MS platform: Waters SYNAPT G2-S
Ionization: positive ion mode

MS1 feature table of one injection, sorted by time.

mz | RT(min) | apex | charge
311.129 | 12.75 | 5.3e2 | -
792.657 | 12.75 | 4.9e2 | -
444.172 | 12.75 | 3.8e2 | -
196.875 | 12.75 | 3.0e2 | -
212.126 | 12.75 | 2.9e2 | -
247.036 | 12.77 | 4.0e2 | -
345.113 | 12.77 | 3.5e2 | -
352.105 | 12.77 | 2.9e2 | -
559.233 | 12.78 | 4.8e2 | -
630.270 | 12.78 | 3.7e2 | -
812.887 | 12.78 | 3.4e2 | -
415.076 | 12.78 | 3.2e2 | -
373.063 | 12.78 | 3.0e2 | -
206.079 | 12.78 | 2.9e2 | -
277.067 | 12.80 | 4.9e2 | -
303.101 | 12.80 | 4.1e2 | -
233.060 | 12.80 | 4.0e2 | -
613.173 | 12.80 | 3.8e2 | -
681.567 | 12.80 | 3.7e2 | -
307.039 | 12.80 | 3.6e2 | -
416.130 | 12.80 | 3.4e2 | -
389.109 | 12.82 | 5.1e2 | -
309.039 | 12.82 | 4.2e2 | -
225.092 | 12.82 | 3.8e2 | -
475.123 | 12.82 | 3.4e2 | -
612.168 | 12.83 | 5.3e2 | -
404.203 | 12.83 | 3.1e2 | -
147.009 | 12.85 | 4.2e2 | -
388.119 | 12.85 | 4.0e2 | -
180.060 | 12.85 | 2.9e2 | -
291.065 | 12.85 | 2.9e2 | -
545.165 | 12.87 | 3.4e2 | -
172.040 | 12.87 | 3.3e2 | -
226.140 | 12.87 | 3.2e2 | -
329.101 | 12.89 | 4.1e2 | -
236.088 | 12.89 | 4.1e2 | -
772.344 | 12.89 | 3.1e2 | -
258.275 | 12.90 | 4.7e2 | -
418.104 | 12.90 | 3.2e2 | -
317.079 | 12.90 | 3.0e2 | -
741.856 | 12.90 | 3.0e2 | -
322.164 | 12.95 | 3.8e2 | -
296.129 | 12.95 | 3.4e2 | -
292.121 | 12.95 | 3.4e2 | -
354.279 | 12.95 | 3.0e2 | -
361.081 | 12.95 | 3.0e2 | -
349.133 | 12.97 | 3.4e2 | -
399.354 | 12.97 | 2.9e2 | -
517.169 | 12.98 | 5.2e2 | -
556.433 | 13.00 | 5.8e2 | -
400.076 | 13.00 | 3.3e2 | -
170.127 | 13.00 | 2.9e2 | -
306.043 | 13.02 | 3.4e2 | -
329.099 | 13.02 | 3.0e2 | -
479.210 | 13.03 | 3.2e2 | -
603.271 | 13.03 | 3.1e2 | -
834.239 | 13.05 | 5.6e2 | -
397.135 | 13.05 | 3.4e2 | -
651.555 | 13.05 | 3.2e2 | -
848.405 | 13.05 | 3.0e2 | -
301.066 | 13.07 | 4.1e2 | -
615.195 | 13.07 | 3.8e2 | -
309.039 | 13.07 | 3.8e2 | -
245.042 | 13.07 | 2.9e2 | -
319.127 | 13.09 | 4.5e2 | -
247.037 | 13.09 | 3.5e2 | -
305.111 | 13.09 | 3.3e2 | -
389.106 | 13.10 | 5.0e2 | -
306.302 | 13.10 | 3.7e2 | -
526.422 | 13.10 | 3.6e2 | -
316.086 | 13.10 | 3.0e2 | -
764.635 | 13.12 | 5.7e2 | -
417.162 | 13.12 | 4.0e2 | -
306.048 | 13.12 | 3.4e2 | -
361.124 | 13.14 | 4.8e2 | -
304.079 | 13.14 | 4.0e2 | -
435.172 | 13.14 | 3.1e2 | -
328.353 | 13.15 | 3.3e2 | -
423.158 | 13.17 | 3.2e2 | -
329.102 | 13.20 | 5.9e2 | -
305.059 | 13.20 | 5.1e2 | -
361.067 | 13.20 | 4.7e2 | -
300.212 | 13.20 | 4.1e2 | -
474.182 | 13.20 | 3.6e2 | -
695.621 | 13.20 | 3.5e2 | -
295.171 | 13.20 | 3.4e2 | -
322.164 | 13.20 | 3.4e2 | -
163.073 | 13.20 | 3.3e2 | -
395.188 | 13.20 | 2.8e2 | -
439.166 | 13.22 | 3.7e2 | -
347.071 | 13.23 | 3.4e2 | -
506.208 | 13.23 | 3.2e2 | -
311.168 | 13.25 | 4.1e2 | -
559.234 | 13.25 | 3.8e2 | -
518.166 | 13.25 | 3.7e2 | -
432.102 | 13.25 | 3.4e2 | -
692.596 | 13.25 | 3.2e2 | -
493.225 | 13.27 | 4.0e2 | -
429.233 | 13.27 | 3.2e2 | -
332.059 | 13.29 | 4.5e2 | -
316.085 | 13.30 | 5.6e2 | -
299.104 | 13.30 | 4.1e2 | -
253.115 | 13.30 | 4.0e2 | -
332.051 | 13.30 | 3.7e2 | -
503.137 | 13.30 | 3.2e2 | -
401.209 | 13.30 | 2.9e2 | -
302.041 | 13.32 | 3.2e2 | -
701.307 | 13.32 | 3.0e2 | -
277.067 | 13.34 | 5.6e2 | -
361.128 | 13.34 | 5.2e2 | -
236.087 | 13.34 | 4.4e2 | -
532.235 | 13.34 | 3.7e2 | -
158.949 | 13.34 | 3.5e2 | -
331.097 | 13.34 | 3.3e2 | -
259.060 | 13.35 | 5.3e2 | -
572.225 | 13.35 | 4.4e2 | -
599.225 | 13.37 | 4.4e2 | -
172.041 | 13.37 | 4.0e2 | -
455.138 | 13.37 | 3.2e2 | -
816.379 | 13.37 | 3.0e2 | -
147.009 | 13.39 | 4.6e2 | -
349.133 | 13.39 | 4.2e2 | -
304.080 | 13.39 | 4.0e2 | -
169.048 | 13.39 | 3.5e2 | -
306.042 | 13.39 | 3.4e2 | -
237.070 | 13.39 | 3.4e2 | -
337.139 | 13.41 | 4.8e2 | -
506.269 | 13.41 | 4.4e2 | -
488.199 | 13.41 | 4.1e2 | -
404.203 | 13.41 | 3.4e2 | -
402.403 | 13.41 | 3.4e2 | -
461.199 | 13.42 | 3.4e2 | -
376.353 | 13.44 | 3.3e2 | -
303.102 | 13.44 | 3.2e2 | -
265.024 | 13.47 | 5.2e2 | -
333.052 | 13.47 | 4.3e2 | -
225.093 | 13.47 | 4.2e2 | -
332.182 | 13.47 | 3.6e2 | -
502.196 | 13.47 | 3.2e2 | -
577.249 | 13.47 | 3.2e2 | -
280.113 | 13.47 | 3.0e2 | -
472.165 | 13.49 | 5.2e2 | -
405.099 | 13.49 | 4.0e2 | -
361.136 | 13.49 | 3.2e2 | -
365.104 | 13.49 | 3.1e2 | -
408.170 | 13.50 | 4.0e2 | -
706.337 | 13.50 | 3.3e2 | -
643.258 | 13.50 | 3.2e2 | -
479.210 | 13.52 | 3.8e2 | -
529.193 | 13.52 | 2.8e2 | -
834.242 | 13.54 | 5.3e2 | -
299.107 | 13.54 | 3.2e2 | -
361.084 | 13.54 | 3.1e2 | -
420.236 | 13.55 | 5.7e2 | -
331.095 | 13.55 | 3.8e2 | -
361.115 | 13.55 | 3.5e2 | -
349.325 | 13.55 | 3.1e2 | -
458.155 | 13.57 | 5.1e2 | -
136.060 | 13.61 | 4.1e2 | -
651.556 | 13.61 | 3.8e2 | -
313.066 | 13.61 | 3.0e2 | -
429.090 | 13.61 | 3.0e2 | -
361.126 | 13.62 | 4.6e2 | -
291.065 | 13.62 | 4.5e2 | -
448.127 | 13.62 | 4.5e2 | -
603.271 | 13.62 | 4.2e2 | -
474.180 | 13.62 | 4.1e2 | -
116.069 | 13.62 | 3.9e2 | -
306.058 | 13.62 | 3.4e2 | -
474.129 | 13.64 | 4.7e2 | -
319.126 | 13.64 | 4.2e2 | -
337.137 | 13.64 | 3.5e2 | -
166.083 | 13.64 | 2.9e2 | -
263.052 | 13.66 | 4.9e2 | -
352.105 | 13.66 | 4.0e2 | -
526.422 | 13.66 | 3.9e2 | -
277.117 | 13.66 | 3.3e2 | -
559.236 | 13.66 | 3.0e2 | -
479.209 | 13.67 | 4.6e2 | -
199.105 | 13.67 | 4.2e2 | -
190.141 | 13.67 | 2.9e2 | -
328.353 | 13.69 | 5.2e2 | -
164.090 | 13.71 | 3.3e2 | -
701.306 | 13.71 | 3.1e2 | -
273.073 | 13.71 | 2.8e2 | -
316.082 | 13.74 | 5.6e2 | -
706.319 | 13.74 | 4.1e2 | -
615.201 | 13.74 | 3.9e2 | -
400.076 | 13.75 | 4.2e2 | -
352.109 | 13.75 | 4.1e2 | -
349.132 | 13.75 | 3.8e2 | -
695.617 | 13.75 | 3.4e2 | -
309.039 | 13.77 | 5.2e2 | -
413.260 | 13.77 | 4.8e2 | -
332.182 | 13.77 | 4.0e2 | -
651.557 | 13.79 | 3.9e2 | -
374.336 | 13.79 | 3.7e2 | -
275.089 | 13.79 | 3.6e2 | -
318.095 | 13.79 | 3.4e2 | -
306.043 | 13.81 | 3.8e2 | -
302.040 | 13.81 | 3.0e2 | -
306.304 | 13.82 | 5.7e2 | -
681.571 | 13.82 | 4.1e2 | -
376.350 | 13.82 | 4.0e2 | -
304.082 | 13.82 | 3.5e2 | -
389.392 | 13.82 | 3.4e2 | -
186.071 | 13.82 | 3.0e2 | -
454.157 | 13.84 | 5.5e2 | -
377.100 | 13.84 | 5.4e2 | -
528.190 | 13.84 | 4.8e2 | -
435.173 | 13.84 | 3.0e2 | -
407.331 | 13.84 | 3.0e2 | -
689.182 | 13.87 | 4.9e2 | -
361.121 | 13.87 | 4.4e2 | -
335.336 | 13.87 | 4.2e2 | -
276.104 | 13.87 | 4.1e2 | -
580.287 | 13.87 | 3.2e2 | -
232.065 | 13.89 | 5.7e2 | -
778.645 | 13.89 | 5.4e2 | 1
389.109 | 13.89 | 5.1e2 | -
265.023 | 13.89 | 4.4e2 | -
753.632 | 13.89 | 3.8e2 | -
335.136 | 13.89 | 3.6e2 | -
417.161 | 13.89 | 3.6e2 | -
350.195 | 13.89 | 3.1e2 | -
305.062 | 13.89 | 2.9e2 | -
752.626 | 13.91 | 3.5e2 | -
663.443 | 13.91 | 3.4e2 | -
455.139 | 13.91 | 3.1e2 | -
169.047 | 13.91 | 3.1e2 | -
537.161 | 13.93 | 3.9e2 | -
185.060 | 13.93 | 3.9e2 | -
707.119 | 13.93 | 3.6e2 | -
681.563 | 13.93 | 3.4e2 | -
263.097 | 13.93 | 3.0e2 | -
530.521 | 13.94 | 5.9e2 | -
506.210 | 13.94 | 3.4e2 | -
300.213 | 13.94 | 2.9e2 | -
447.134 | 13.96 | 4.7e2 | -
706.125 | 13.96 | 3.0e2 | -
364.138 | 13.96 | 3.0e2 | -
403.140 | 13.98 | 5.6e2 | -
439.169 | 13.98 | 4.1e2 | -
794.669 | 13.98 | 3.0e2 | -
305.112 | 13.98 | 2.9e2 | -
429.234 | 14.01 | 4.5e2 | -
750.542 | 14.01 | 3.7e2 | -
230.046 | 14.01 | 3.2e2 | -
727.561 | 14.01 | 3.1e2 | -
531.522 | 14.01 | 3.0e2 | -
744.581 | 14.02 | 3.4e2 | -
343.008 | 14.02 | 3.0e2 | -
419.118 | 14.04 | 4.0e2 | -
766.515 | 14.06 | 4.8e2 | -
237.070 | 14.06 | 4.1e2 | -
166.083 | 14.06 | 3.6e2 | -
361.063 | 14.06 | 3.6e2 | -
197.079 | 14.06 | 3.4e2 | -
580.287 | 14.06 | 2.9e2 | -
348.084 | 14.06 | 2.8e2 | -
304.080 | 14.07 | 3.9e2 | -
500.476 | 14.07 | 3.3e2 | -
818.208 | 14.07 | 2.9e2 | -
393.242 | 14.09 | 5.5e2 | -
799.245 | 14.09 | 5.5e2 | -
363.305 | 14.09 | 4.3e2 | -
543.561 | 14.09 | 3.8e2 | -
577.120 | 14.09 | 3.4e2 | -
447.130 | 14.09 | 3.0e2 | -
767.516 | 14.11 | 2.9e2 | -
316.083 | 14.13 | 5.1e2 | -
651.561 | 14.13 | 4.9e2 | -
147.009 | 14.13 | 3.8e2 | -
196.875 | 14.13 | 3.3e2 | -
415.075 | 14.13 | 3.2e2 | -
707.584 | 14.13 | 3.0e2 | -
728.569 | 14.14 | 4.7e2 | -
221.083 | 14.16 | 5.7e2 | -
332.180 | 14.16 | 2.8e2 | -
727.552 | 14.18 | 5.4e2 | -
689.182 | 14.18 | 4.3e2 | -
614.173 | 14.19 | 5.6e2 | -
781.143 | 14.19 | 3.3e2 | -
667.585 | 14.19 | 2.9e2 | -
394.436 | 14.21 | 3.3e2 | -
371.059 | 14.23 | 3.9e2 | -
232.065 | 14.23 | 3.9e2 | -
305.060 | 14.23 | 3.6e2 | -
335.336 | 14.23 | 3.2e2 | -
578.118 | 14.23 | 3.1e2 | -
423.469 | 14.25 | 3.3e2 | -
432.173 | 14.27 | 3.7e2 | -
181.168 | 14.27 | 3.3e2 | -
303.083 | 14.27 | 3.1e2 | -
766.680 | 14.29 | 5.0e2 | -
417.032 | 14.29 | 4.7e2 | -
223.061 | 14.29 | 4.7e2 | -
577.116 | 14.29 | 4.3e2 | -
360.117 | 14.29 | 3.8e2 | -
563.064 | 14.29 | 3.3e2 | -
842.694 | 14.31 | 3.9e2 | -
259.058 | 14.31 | 2.9e2 | -
651.134 | 14.33 | 3.1e2 | -
327.961 | 14.34 | 4.9e2 | -
637.294 | 14.34 | 4.8e2 | -
267.995 | 14.34 | 4.6e2 | -
827.632 | 14.34 | 2.9e2 | -
740.669 | 14.34 | 2.9e2 | -
818.655 | 14.36 | 5.0e2 | -
818.711 | 14.36 | 4.4e2 | -
829.663 | 14.36 | 4.3e2 | 1
209.009 | 14.38 | 6.0e2 | -
792.695 | 14.38 | 5.0e2 | -
373.066 | 14.38 | 4.9e2 | -
304.082 | 14.38 | 4.0e2 | -
754.685 | 14.38 | 3.5e2 | -
778.679 | 14.38 | 3.5e2 | -
265.017 | 14.39 | 5.1e2 | -
775.601 | 14.39 | 4.5e2 | -
788.612 | 14.39 | 4.5e2 | -
707.578 | 14.39 | 3.4e2 | -
431.081 | 14.41 | 4.7e2 | -
818.668 | 14.41 | 4.1e2 | -
813.624 | 14.43 | 5.1e2 | -
181.167 | 14.43 | 3.7e2 | -
838.234 | 14.43 | 3.4e2 | -
387.118 | 14.43 | 2.9e2 | -
827.641 | 14.45 | 5.5e2 | 1
800.611 | 14.45 | 5.4e2 | -
361.067 | 14.45 | 4.3e2 | -
804.651 | 14.45 | 3.7e2 | -
539.154 | 14.45 | 3.3e2 | -
579.112 | 14.45 | 3.1e2 | -
303.064 | 14.46 | 4.1e2 | -
393.240 | 14.46 | 3.4e2 | -
112.894 | 14.46 | 3.4e2 | -
801.616 | 14.48 | 5.9e2 | -
809.737 | 14.48 | 3.8e2 | -
373.181 | 14.50 | 3.7e2 | -
764.216 | 14.50 | 3.4e2 | -
552.494 | 14.50 | 3.1e2 | -
577.509 | 14.51 | 4.6e2 | -
781.697 | 14.51 | 4.2e2 | -
807.717 | 14.51 | 3.8e2 | -
818.653 | 14.54 | 5.4e2 | -
549.476 | 14.54 | 5.1e2 | -
523.464 | 14.54 | 4.9e2 | -
275.045 | 14.54 | 3.5e2 | -
811.669 | 14.54 | 3.2e2 | -
280.116 | 14.54 | 3.1e2 | -
759.645 | 14.54 | 2.9e2 | -
795.715 | 14.56 | 6.0e2 | -
603.525 | 14.56 | 4.4e2 | 1
337.230 | 14.56 | 3.9e2 | -
549.483 | 14.56 | 3.8e2 | -
253.044 | 14.56 | 3.0e2 | -
489.047 | 14.58 | 5.7e2 | -
291.990 | 14.58 | 5.3e2 | -
789.630 | 14.58 | 4.8e2 | -
830.713 | 14.58 | 3.9e2 | -
801.684 | 14.59 | 5.8e2 | 1
537.479 | 14.59 | 5.5e2 | -
285.329 | 14.59 | 4.7e2 | -
787.666 | 14.59 | 4.4e2 | -
332.180 | 14.59 | 4.3e2 | -
839.700 | 14.59 | 3.6e2 | -
658.501 | 14.59 | 3.1e2 | -
417.028 | 14.61 | 5.9e2 | -
783.714 | 14.61 | 5.3e2 | -
316.082 | 14.63 | 5.7e2 | -
780.140 | 14.63 | 5.3e2 | -
710.195 | 14.63 | 4.1e2 | -
668.608 | 14.63 | 4.1e2 | -
707.587 | 14.63 | 3.8e2 | -
351.109 | 14.63 | 3.7e2 | -
199.177 | 14.63 | 3.7e2 | -
844.732 | 14.63 | 3.2e2 | -
815.590 | 14.63 | 3.2e2 | -
813.630 | 14.63 | 3.2e2 | -
846.734 | 14.63 | 3.1e2 | -
415.078 | 14.63 | 3.0e2 | -
221.083 | 14.65 | 5.9e2 | -
835.749 | 14.65 | 5.0e2 | -
825.681 | 14.65 | 4.6e2 | 1
472.444 | 14.65 | 4.2e2 | -
468.383 | 14.65 | 3.7e2 | -
706.119 | 14.65 | 3.6e2 | -
197.078 | 14.65 | 3.0e2 | -
575.493 | 14.65 | 2.9e2 | -
490.050 | 14.66 | 4.2e2 | -
474.995 | 14.66 | 4.2e2 | -
565.508 | 14.66 | 4.1e2 | -
276.104 | 14.66 | 4.0e2 | -
614.475 | 14.66 | 3.7e2 | -
373.178 | 14.66 | 3.3e2 | -
357.093 | 14.66 | 2.8e2 | -
841.713 | 14.68 | 5.7e2 | -
764.204 | 14.68 | 5.4e2 | -
652.559 | 14.68 | 5.0e2 | -
505.098 | 14.68 | 4.7e2 | -
